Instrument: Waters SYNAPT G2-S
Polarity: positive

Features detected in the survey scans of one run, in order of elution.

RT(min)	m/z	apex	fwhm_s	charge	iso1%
2.19	840.6368	4.7e2	42	-	-
2.19	261.1064	4.7e2	16	-	-
2.19	74.0963	4.2e2	20	-	-
2.19	855.7511	4.1e2	14	-	-
2.19	355.2155	3.5e2	7	-	-
2.19	719.5288	3.4e2	7	-	-
2.19	135.0434	2.9e2	7	-	-
2.19	550.4885	2.7e2	13	-	-
2.22	893.7185	4.6e2	8	-	-
2.22	538.3724	4.3e2	9	-	-
2.22	399.2491	4.2e2	7	-	-
2.22	109.1009	4.1e2	13	-	-
2.22	93.9742	4.0e2	9	-	-
2.22	181.1079	3.7e2	14	-	-
2.22	443.2978	3.6e2	8	-	-
2.22	349.1797	3.6e2	7	-	-
2.22	237.2207	3.3e2	10	-	-
2.22	576.5077	3.0e2	8	-	-
2.24	449.2617	4.5e2	7	-	-
2.24	116.9767	4.3e2	9	-	-
2.24	328.0787	4.2e2	9	-	-
2.24	459.2840	3.9e2	14	-	-
2.24	168.9545	3.9e2	9	-	-
2.24	397.2899	3.8e2	14	-	-
2.24	571.4213	3.7e2	17	-	-
2.24	195.1232	3.6e2	13	-	-
2.26	432.2757	4.4e2	26	-	-
2.26	388.3908	4.1e2	14	-	-
2.26	134.0702	3.9e2	32	-	-
2.26	221.1524	3.2e2	32	-	-
2.27	282.9018	4.2e2	26	-	-
2.27	192.9375	3.9e2	11	-	-
2.27	211.1426	3.8e2	13	-	-
2.27	482.3647	3.8e2	24	-	-
2.27	236.1702	3.7e2	12	-	-
2.29	924.7448	4.6e2	56	-	-
2.29	912.7138	4.6e2	22	-	-
2.29	323.1615	4.0e2	11	-	-
2.29	867.6894	3.8e2	13	-	-
2.29	163.0746	3.7e2	36	-	-
2.29	105.9536	3.2e2	8	-	-
2.31	637.4565	4.7e2	13	-	-
2.31	899.7243	4.7e2	15	-	-
2.31	570.4272	4.5e2	11	-	-
2.31	188.9179	3.9e2	9	-	-
2.31	339.3439	3.6e2	15	-	-
2.31	614.4309	3.3e2	6	-	-
2.31	565.3468	3.0e2	7	-	-
2.31	563.4963	2.7e2	13	-	-
2.33	182.9611	4.6e2	28	-	-
2.33	617.5105	4.1e2	10	-	-
2.33	281.0514	3.2e2	7	-	-
2.33	880.7546	2.8e2	7	-	-
2.34	135.1167	4.7e2	53	-	-
2.34	551.3259	4.5e2	14	-	-
2.34	872.7197	4.4e2	47	-	-
2.34	591.4940	4.3e2	23	-	-
2.34	608.3785	4.1e2	18	-	-
2.34	427.2712	4.0e2	10	-	-
2.34	495.2435	4.0e2	9	-	-
2.34	703.4957	3.9e2	12	-	-
2.34	123.0909	3.7e2	15	-	-
2.34	385.1668	3.3e2	6	-	-
2.34	815.7075	3.1e2	10	-	-
2.34	395.2054	2.9e2	9	-	-
2.34	746.5166	2.6e2	11	-	-
2.34	130.0075	2.5e2	11	-	-
2.38	442.2917	4.6e2	9	-	-
2.38	869.6750	4.4e2	23	-	-
2.38	181.1445	4.3e2	29	-	-
2.38	451.2744	3.7e2	9	-	-
2.38	885.6940	2.8e2	14	-	-
2.40	761.5654	4.6e2	27	-	-
2.40	522.5923	3.7e2	20	-	-
2.40	605.5407	3.5e2	10	-	-
2.40	571.4087	3.0e2	13	-	-
2.40	891.6586	2.9e2	9	-	-
2.41	355.0717	4.2e2	20	-	-
2.41	177.0918	3.7e2	10	-	-
2.41	733.5333	3.1e2	8	-	-
2.43	453.3558	4.6e2	16	-	-
2.43	455.3078	4.4e2	9	-	-
2.43	840.6296	4.4e2	12	-	-
2.43	186.1844	4.3e2	19	-	-
2.43	270.2759	3.7e2	14	-	-
2.43	147.1171	3.1e2	9	-	-
2.43	842.6601	2.9e2	14	-	-
2.43	913.7017	2.7e2	11	-	-
2.45	125.1071	4.7e2	42	-	-
2.45	914.7143	4.1e2	9	-	-
2.45	515.3927	4.1e2	8	-	-
2.45	910.6875	3.8e2	8	-	-
2.45	307.1872	3.5e2	8	-	-
2.45	853.7353	3.4e2	9	-	-
2.45	469.3265	3.3e2	12	-	-
2.45	614.0556	3.1e2	14	-	-
2.46	195.1208	3.3e2	10	-	-
2.46	429.2925	3.2e2	9	-	-
2.46	288.9197	3.1e2	6	-	-
2.46	149.0951	2.6e2	7	-	-
2.46	154.1325	2.6e2	13	-	-
2.48	261.1093	4.4e2	27	-	-
2.48	95.0854	4.4e2	89	-	-
2.48	385.3420	4.3e2	21	-	-
2.48	920.7180	4.3e2	10	-	-
2.48	598.0836	4.2e2	11	-	-
2.48	520.3255	4.1e2	20	-	-
2.48	327.2277	3.0e2	7	-	-
2.48	365.2612	2.5e2	11	-	-
2.50	615.4464	4.1e2	25	-	-
2.50	211.1464	3.9e2	11	-	-
2.50	262.8607	3.7e2	13	-	-
2.50	279.2284	3.3e2	9	-	-
2.50	829.7152	2.6e2	8	-	-
2.53	877.7148	4.2e2	10	-	-
2.53	163.0741	4.2e2	9	-	-
2.53	132.0029	3.6e2	9	-	-
2.53	481.2604	3.6e2	20	-	-
2.53	227.1283	3.5e2	17	-	-
2.53	551.3398	3.4e2	17	-	-
2.53	114.9660	3.4e2	18	-	-
2.53	121.0286	3.3e2	17	-	-
2.53	151.9223	3.2e2	10	-	-
2.53	925.6878	3.2e2	6	-	-
2.53	432.2824	3.0e2	7	-	-
2.53	182.9624	2.7e2	8	-	-
2.55	111.0789	4.3e2	12	-	-
2.55	471.2203	4.3e2	9	-	-
2.55	919.7256	3.9e2	8	-	-
2.55	348.0702	3.9e2	22	-	-
2.55	177.1635	3.6e2	8	-	-
2.55	733.5447	3.1e2	12	-	-
2.55	797.6166	2.9e2	21	-	-
2.57	411.3080	4.7e2	19	-	-
2.57	659.4715	4.5e2	43	-	-
2.57	831.6806	3.6e2	16	-	-
2.57	668.6141	3.2e2	9	-	-
2.57	425.3168	3.0e2	13	-	-
2.58	603.5403	4.6e2	7	-	-
2.58	240.2342	3.9e2	5	-	-
2.58	187.1474	3.7e2	32	-	-
2.58	521.4516	3.7e2	9	-	-
2.58	922.7089	3.5e2	13	-	-
2.58	395.1720	3.2e2	10	-	-
2.58	181.0700	3.2e2	10	-	-
2.60	455.3280	4.5e2	18	-	-
2.60	279.1584	4.4e2	30	-	-
2.60	402.3597	4.3e2	4	-	-
2.60	919.6874	3.9e2	8	-	-
2.60	383.3318	3.7e2	10	-	-
2.60	247.2404	3.5e2	13	-	-
2.60	892.6797	3.1e2	9	-	-
2.60	213.1102	2.9e2	8	-	-
2.60	733.5281	2.6e2	5	-	-
2.62	565.3498	4.3e2	10	-	-
2.62	193.1596	4.0e2	7	-	-
2.62	399.2337	4.0e2	11	-	-
2.62	677.4716	3.6e2	9	-	-
2.62	666.6364	3.5e2	5	-	-
2.62	1001.6843	3.5e2	12	-	-
2.62	430.3788	3.2e2	11	-	-
2.62	282.2774	2.9e2	7	-	-
2.62	193.9311	2.9e2	8	-	-
2.62	140.0832	2.8e2	18	-	-
2.64	507.2555	4.3e2	41	-	-
2.64	829.6580	4.0e2	20	-	-
2.64	840.6210	3.7e2	10	1	84
2.64	910.7025	3.6e2	21	-	-
2.64	495.2368	3.5e2	8	-	-
2.64	803.6455	3.4e2	6	-	-
2.65	314.3391	3.8e2	10	-	-
2.69	605.3450	4.4e2	14	-	-
2.69	203.1427	4.4e2	9	-	-
2.69	803.6327	4.1e2	9	-	-
2.69	273.1673	4.1e2	23	-	-
2.69	905.7571	3.9e2	13	-	-
2.69	591.4934	3.7e2	13	-	-
2.69	158.0404	3.6e2	15	-	-
2.69	875.7041	3.1e2	8	-	-
2.69	569.3578	3.1e2	24	-	-
2.69	717.5533	2.8e2	10	-	-
2.69	307.1921	2.7e2	11	-	-
2.71	871.6936	4.5e2	21	-	-
2.71	872.7743	3.7e2	5	-	-
2.71	149.1321	3.3e2	27	-	-
2.71	787.6226	2.8e2	14	-	-
2.72	841.6529	4.6e2	12	-	-
2.72	746.5139	3.9e2	8	-	-
2.72	854.7207	3.8e2	30	-	-
2.72	910.6806	3.4e2	7	-	-
2.72	304.2992	2.8e2	16	-	-
2.74	283.2635	4.0e2	27	-	-
2.74	522.5926	3.9e2	17	-	-
2.74	112.0952	3.8e2	7	-	-
2.74	355.2843	3.6e2	11	-	-
2.74	884.6580	3.2e2	13	-	-
2.74	121.0399	3.2e2	14	-	-
2.74	211.1455	3.0e2	4	-	-
2.76	219.0503	4.6e2	10	-	-
2.76	638.6024	4.6e2	8	-	-
